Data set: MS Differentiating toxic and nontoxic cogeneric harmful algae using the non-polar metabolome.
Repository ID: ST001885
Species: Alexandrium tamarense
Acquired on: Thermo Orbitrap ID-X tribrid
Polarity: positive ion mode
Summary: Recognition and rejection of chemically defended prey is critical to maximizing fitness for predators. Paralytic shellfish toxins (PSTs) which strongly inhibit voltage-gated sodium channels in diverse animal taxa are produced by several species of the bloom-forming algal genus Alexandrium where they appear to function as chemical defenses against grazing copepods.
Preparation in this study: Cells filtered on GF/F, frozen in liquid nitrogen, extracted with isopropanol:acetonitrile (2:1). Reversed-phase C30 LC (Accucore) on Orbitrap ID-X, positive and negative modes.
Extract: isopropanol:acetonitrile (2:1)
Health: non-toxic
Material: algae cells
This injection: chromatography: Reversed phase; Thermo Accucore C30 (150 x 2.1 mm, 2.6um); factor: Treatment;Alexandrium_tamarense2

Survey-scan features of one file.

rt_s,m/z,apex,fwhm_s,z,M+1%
411,764.640,4.2e6,4,1,55
411,1216.065,2.6e6,2,1,75
411,619.527,2.5e6,2,1,32
411,832.703,1.9e6,8,-,-
411,1211.110,1.9e6,2,1,67
411,834.718,1.6e6,3,-,-
411,886.713,9.6e5,6,1,77
411,980.278,5.5e6,3,1,89
411,889.632,4.2e6,3,1,69
411,912.708,4.0e6,2,1,79
411,537.572,2.6e6,4,1,40
411,640.588,2.2e6,4,1,54
411,834.682,1.5e6,5,1,62
411,1752.320,1.5e6,3,1,68
411,796.645,1.3e6,3,1,60
411,860.698,8.8e5,4,1,82
411,708.614,7.4e5,4,-,-
411,1005.831,5.9e5,6,-,-
412,872.677,4.9e6,3,1,56
412,954.776,3.6e6,3,1,65
412,870.740,2.8e6,3,1,45
412,846.661,2.4e6,6,1,57
412,1026.776,2.1e6,7,1,63
412,624.677,1.5e6,3,1,42
412,1070.787,1.1e6,4,1,66
412,1024.854,1.1e6,4,1,67
412,940.738,1.1e6,4,1,66
412,638.692,8.9e5,4,-,-
412,849.738,5.6e5,8,-,-
412,956.734,3.3e6,11,1,76
412,910.750,2.0e6,4,1,58
412,796.703,1.3e6,3,1,58
412,1146.817,8.5e5,4,-,-
412,830.666,7.4e5,3,1,69
412,875.717,6.2e5,6,-,-
412,990.812,5.7e5,8,-,-
413,1851.349,3.1e6,3,1,130
413,1801.335,2.6e6,3,1,106
413,990.754,2.3e6,3,1,58
413,964.730,2.0e6,4,1,33
413,960.765,2.0e6,6,-,-
413,947.695,1.5e6,3,-,-
413,690.603,9.8e5,3,-,-
413,975.719,8.5e5,3,-,-
413,976.739,7.3e5,3,1,95
413,1026.812,7.0e5,9,1,82
413,1308.913,7.0e5,4,1,104
413,991.815,6.0e5,7,-,-
413,744.614,5.8e5,4,-,-
413,850.713,2.9e6,3,1,58
413,570.546,2.0e6,3,1,38
413,1148.801,1.9e6,4,1,69
413,553.519,1.7e6,3,1,30
413,946.692,1.5e6,3,-,-
413,758.630,1.5e6,4,1,68
413,640.624,1.4e6,3,1,51
413,173.449,1.3e6,9,-,-
413,1827.351,8.4e5,2,1,88
413,1857.308,8.4e5,3,-,-
413,860.725,6.8e5,3,-,-
413,963.707,6.6e5,7,-,-
413,1127.740,5.6e5,4,-,-
414,939.647,5.4e6,4,1,71
414,861.680,3.1e6,3,-,-
414,837.601,2.5e6,4,1,58
414,876.729,2.0e6,4,1,58
414,986.772,2.0e6,5,1,26
414,1749.303,1.8e6,3,1,117
414,1178.866,9.0e5,4,1,64
414,1647.257,8.7e5,2,-,-
414,826.713,8.5e5,3,-,-
414,900.765,7.2e5,5,1,84
414,872.734,5.8e5,4,1,55
414,820.645,3.2e6,4,1,70
414,1011.784,1.6e6,6,-,-
414,961.768,1.6e6,10,1,28
414,806.687,1.1e6,11,1,62
414,770.630,1.1e6,4,1,51
414,966.812,8.3e5,5,1,75
414,978.776,6.8e5,9,-,-
414,1382.931,6.2e5,4,-,-
415,908.734,5.1e6,8,1,55
415,830.687,3.8e6,6,1,50
415,808.645,1.6e6,3,1,66
415,890.687,1.6e6,3,1,49
415,952.796,1.6e6,5,1,76
415,903.748,1.2e6,6,-,-
415,978.812,1.1e6,5,1,73
415,1096.802,9.5e5,4,1,58
415,992.828,6.4e5,3,1,61
415,1166.865,6.3e5,3,1,72
415,929.742,5.8e5,6,-,-
416,1002.812,3.5e6,5,1,70
416,835.642,9.8e5,3,-,-
416,989.721,9.5e5,4,1,84
416,1198.865,8.5e5,3,-,-
416,1010.781,2.4e6,7,-,-
416,937.689,2.3e6,2,1,73
416,915.648,2.3e6,3,1,65
416,1016.828,1.7e6,5,1,85
